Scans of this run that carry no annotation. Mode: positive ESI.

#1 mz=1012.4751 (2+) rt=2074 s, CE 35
[879.5116,101],[911.0327,234],[966.2762,100],[975.1595,279],[995.0742,102],[1145.4739,135],[1308.6183,143],[1436.6212,170],[1564.7889,182],[1901.4836,118],[1928.7191,103],[1936.9003,280],[1941.4890,122],[1953.4633,140],[1957.0398,562],[1970.3357,376],[1980.4285,1000],[1989.5922,468]

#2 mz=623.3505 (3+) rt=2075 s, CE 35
[298.2354,69],[556.4962,120],[562.2896,226],[573.7217,79],[579.5737,84],[611.6318,72],[648.6396,46],[692.7282,49],[720.2148,56],[741.2228,62],[776.2562,43],[777.3182,247],[778.1236,64],[784.7169,190],[786.2264,1000],[833.7597,53],[842.6301,132],[868.7823,324]

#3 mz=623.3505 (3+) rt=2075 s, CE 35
[556.4504,120],[562.2986,247],[573.7701,146],[579.5095,96],[612.0366,128],[720.8398,49],[741.2710,66],[776.4161,61],[777.3194,223],[778.1296,97],[784.7609,179],[786.2084,1000],[787.1496,124],[833.5924,52],[843.0747,78],[868.7810,290],[869.5757,93],[1852.1222,51]

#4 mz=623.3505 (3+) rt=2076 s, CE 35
[556.4009,122],[562.2307,219],[562.9061,50],[573.5861,96],[579.6158,158],[612.2922,101],[741.1901,79],[777.3852,145],[778.1873,172],[784.8276,202],[786.2729,1000],[787.1489,218],[834.2723,85],[842.5444,69],[843.3118,88],[859.9484,52],[868.5339,200],[869.3141,260]

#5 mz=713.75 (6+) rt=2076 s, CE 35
[520.1870,671],[576.3655,811],[596.4252,96],[632.4016,455],[638.7786,528],[680.7347,753],[695.6500,175],[738.9651,99],[779.7570,511],[795.0627,564],[851.1314,1000],[852.0150,91],[863.8858,280],[907.2696,748],[1107.9973,92],[1968.9830,175],[1969.7181,232],[1994.9250,90]

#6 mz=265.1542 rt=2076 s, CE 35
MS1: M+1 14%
[118.0590,41],[119.9697,833],[120.9921,1000],[219.1696,115],[220.1025,817],[248.0009,475],[249.1188,86]

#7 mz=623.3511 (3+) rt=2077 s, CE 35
[298.2258,82],[556.7051,67],[562.2013,171],[573.6501,135],[574.2516,44],[579.4461,91],[611.5558,58],[612.4974,44],[741.0773,60],[775.9644,45],[776.9216,126],[777.7258,211],[784.8108,158],[786.2299,1000],[834.3324,60],[842.7324,172],[859.8773,60],[868.7476,387]

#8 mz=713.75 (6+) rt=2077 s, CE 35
[520.2769,642],[576.3211,1000],[632.0809,371],[632.6906,167],[638.6833,369],[680.6516,635],[695.5981,153],[739.2756,141],[779.8074,569],[795.1671,620],[850.8270,458],[851.4279,980],[863.8671,282],[907.2266,752],[963.0420,157],[1986.7382,392],[1993.5188,271],[1998.6780,171]

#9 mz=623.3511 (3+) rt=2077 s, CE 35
[298.1942,58],[556.4138,154],[562.3294,202],[574.1194,78],[579.7775,110],[596.1840,59],[612.0948,135],[741.1932,77],[776.8436,96],[777.7198,295],[784.8217,184],[786.2361,1000],[787.1748,171],[842.4440,63],[843.0911,94],[843.8013,60],[868.5046,194],[869.2768,241]

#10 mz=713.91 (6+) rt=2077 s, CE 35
[464.2198,77],[520.2718,525],[576.3740,687],[632.3618,435],[638.7011,332],[680.7526,519],[688.3685,62],[695.6837,183],[739.2961,57],[779.7701,433],[794.7765,66],[795.3834,492],[851.2031,1000],[863.8267,268],[864.8591,55],[907.2759,709],[963.4424,85],[1997.8339,351]

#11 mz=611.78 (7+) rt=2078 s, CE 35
[474.3497,142],[516.4047,123],[539.2536,167],[576.1693,1000],[596.6511,534],[598.9211,161],[632.2378,477],[638.5734,218],[711.2727,158],[739.0059,432],[795.0284,743],[806.3799,156],[807.1523,366],[808.4240,171],[863.3527,926],[864.1935,331],[1970.4257,240],[1996.6652,477]

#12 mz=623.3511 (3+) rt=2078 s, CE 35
[298.1757,101],[555.9316,91],[556.6603,219],[562.2817,469],[573.7025,151],[579.6161,219],[596.1796,122],[611.8225,102],[741.1735,104],[776.8203,178],[777.6606,368],[778.6059,103],[784.7506,291],[786.0142,1000],[786.7222,849],[787.5787,95],[842.8388,312],[868.9526,688]

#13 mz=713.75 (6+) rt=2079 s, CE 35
[520.2637,492],[576.3238,803],[596.5635,108],[632.3156,230],[632.9714,77],[638.6664,324],[680.7120,600],[695.5434,126],[696.2572,87],[739.1210,92],[779.7661,462],[795.0712,541],[851.1878,1000],[863.8075,259],[907.1563,770],[963.1834,111],[1917.0721,261],[1980.5754,152]

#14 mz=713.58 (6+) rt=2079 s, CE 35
[520.2034,496],[576.1584,663],[632.2490,344],[638.7756,397],[680.6847,694],[695.5347,266],[779.7326,618],[795.0925,630],[851.0811,1000],[863.8489,269],[907.1924,854],[1928.2052,355],[1967.0544,753],[1976.2512,222],[1976.8539,191],[1983.5638,258],[1988.6012,206],[1998.7429,297]

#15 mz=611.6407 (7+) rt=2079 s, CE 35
[456.7216,111],[474.3231,214],[516.6174,143],[520.4108,199],[576.2989,905],[596.7481,431],[632.4028,408],[638.6570,319],[739.1718,644],[795.1840,1000],[807.1475,123],[851.1859,100],[863.5114,165],[1940.3093,325],[1953.5543,202],[1977.2307,141],[1991.8982,159],[1997.8245,211]

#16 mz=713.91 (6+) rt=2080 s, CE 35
[520.2038,614],[576.3141,729],[632.3647,375],[638.6198,319],[680.8986,695],[688.5952,156],[695.7874,225],[779.7631,446],[795.1935,499],[851.2188,1000],[863.9002,301],[907.3162,696],[963.3867,100],[1914.0500,87],[1963.4393,104],[1967.7504,123],[1983.5925,89],[1991.5270,113]

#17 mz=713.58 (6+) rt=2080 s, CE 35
[520.2194,457],[552.4818,58],[576.2513,666],[632.3613,271],[638.6077,392],[680.6611,532],[695.7567,232],[738.8986,74],[779.5759,321],[780.2742,98],[795.1526,579],[851.1893,1000],[863.6677,262],[864.4044,74],[907.2204,611],[963.2998,79],[1963.3436,75],[1986.1775,450]

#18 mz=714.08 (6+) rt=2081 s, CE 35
[464.2363,96],[520.1718,454],[576.4003,762],[632.4448,478],[638.8151,396],[680.7170,615],[695.5023,102],[779.7886,350],[780.5859,144],[795.1085,525],[851.3529,1000],[863.9203,367],[907.1977,546],[907.9285,168],[963.3787,95],[1933.7556,98],[1956.1849,450],[1983.1842,142]

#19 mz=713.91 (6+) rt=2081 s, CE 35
[520.3514,525],[576.3526,845],[596.6409,92],[632.3597,315],[638.6783,401],[680.7418,616],[695.6608,252],[779.8190,481],[794.9697,358],[795.6973,187],[851.3992,1000],[863.8498,220],[907.1046,352],[907.7253,282],[963.3167,117],[1952.2239,404],[1976.8708,231],[1998.5258,567]

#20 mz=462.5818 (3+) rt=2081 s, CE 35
[397.5277,37],[429.8078,250],[595.6297,1000]

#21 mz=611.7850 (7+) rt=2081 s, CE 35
[474.3021,176],[520.3257,224],[539.3126,131],[576.2581,779],[596.5759,451],[632.3969,597],[638.7986,199],[739.1192,550],[795.0640,1000],[807.8195,229],[863.6993,377],[1932.4076,168],[1943.5232,126],[1969.3390,195],[1979.4806,234],[1983.7190,131],[1994.0964,915],[1997.7035,354]

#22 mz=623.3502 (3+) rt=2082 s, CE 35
[298.1230,82],[556.7934,119],[562.3124,242],[574.0109,70],[579.5024,89],[580.3295,50],[612.0616,78],[720.2930,55],[776.9543,100],[777.7275,223],[778.6095,58],[784.6962,137],[786.2433,1000],[787.2142,252],[842.7859,123],[843.6784,48],[868.6451,207],[869.3369,173]

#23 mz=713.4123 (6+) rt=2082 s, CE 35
[520.2850,531],[576.2762,986],[632.3951,375],[638.6705,271],[680.7017,803],[695.4059,294],[779.7708,605],[795.0682,808],[851.0424,1000],[851.7152,187],[863.8432,250],[907.0161,630],[1906.1023,222],[1920.0140,281],[1938.2019,229],[1973.5804,444],[1975.7301,784],[1993.8448,292]

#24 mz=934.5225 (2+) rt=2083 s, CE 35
[607.3373,222],[741.2521,92],[777.6776,264],[784.5635,184],[785.1734,121],[786.2012,535],[868.7815,311],[917.3693,1000],[918.1722,194],[1244.6600,169],[1245.7656,109],[1261.6440,479],[1262.7273,306],[1295.7975,216],[1296.8308,165],[1480.9352,96],[1481.9290,111],[1568.0054,245]

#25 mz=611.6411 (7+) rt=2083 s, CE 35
[456.5750,102],[474.6102,146],[520.1728,167],[539.5303,156],[576.2425,912],[576.9897,110],[596.7131,465],[632.4227,337],[638.7056,273],[739.1154,476],[779.6934,99],[795.2173,1000],[807.1475,233],[808.2858,130],[863.7656,391],[864.7421,100],[1895.6428,236],[1987.7845,232]

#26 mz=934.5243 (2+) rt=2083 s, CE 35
[607.4818,199],[777.4673,245],[784.5067,199],[786.1661,557],[824.5664,163],[834.2103,155],[842.4321,158],[859.9271,101],[868.6669,301],[917.3477,1000],[977.5569,101],[1244.6183,317],[1261.7510,577],[1295.8800,395],[1296.9469,97],[1366.7557,188],[1568.0059,292],[1834.1179,338]

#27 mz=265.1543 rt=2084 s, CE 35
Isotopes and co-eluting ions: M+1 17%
[119.9321,1000],[219.1586,555],[247.0201,286],[248.1199,45]

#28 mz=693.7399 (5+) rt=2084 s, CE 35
[532.3651,106],[665.8863,112],[672.8532,159],[683.3883,357],[684.5892,97],[718.2768,83],[803.7988,185],[808.3218,389],[812.8734,184],[829.5787,143],[832.1691,416],[836.5938,1000],[841.1225,88],[854.4958,137],[1920.5920,106],[1921.3490,100],[1969.3572,188],[1998.4769,538]

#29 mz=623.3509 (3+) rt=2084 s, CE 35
[550.1662,55],[556.7100,145],[562.4140,285],[573.8178,125],[579.8176,172],[612.1287,74],[720.2896,54],[741.7687,72],[776.8144,113],[777.7243,234],[778.5101,75],[784.7488,159],[786.2398,1000],[787.2251,244],[842.7817,112],[843.6182,58],[868.8052,362],[869.8457,109]

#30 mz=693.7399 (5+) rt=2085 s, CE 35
[532.4772,115],[612.1419,132],[665.9306,156],[680.2811,111],[683.3227,547],[685.0084,119],[776.3919,105],[803.7975,242],[807.6164,96],[808.2783,602],[812.6099,184],[829.5309,121],[832.1226,489],[836.5342,1000],[854.5287,178],[1926.9039,111],[1960.8666,202],[1984.1707,119]

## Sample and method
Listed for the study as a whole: food metagenome, blank sample
Acquired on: LTQ-FT (Thermo Fisher Scientific)
Run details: organism: food metagenome; food: Pork hum
Project: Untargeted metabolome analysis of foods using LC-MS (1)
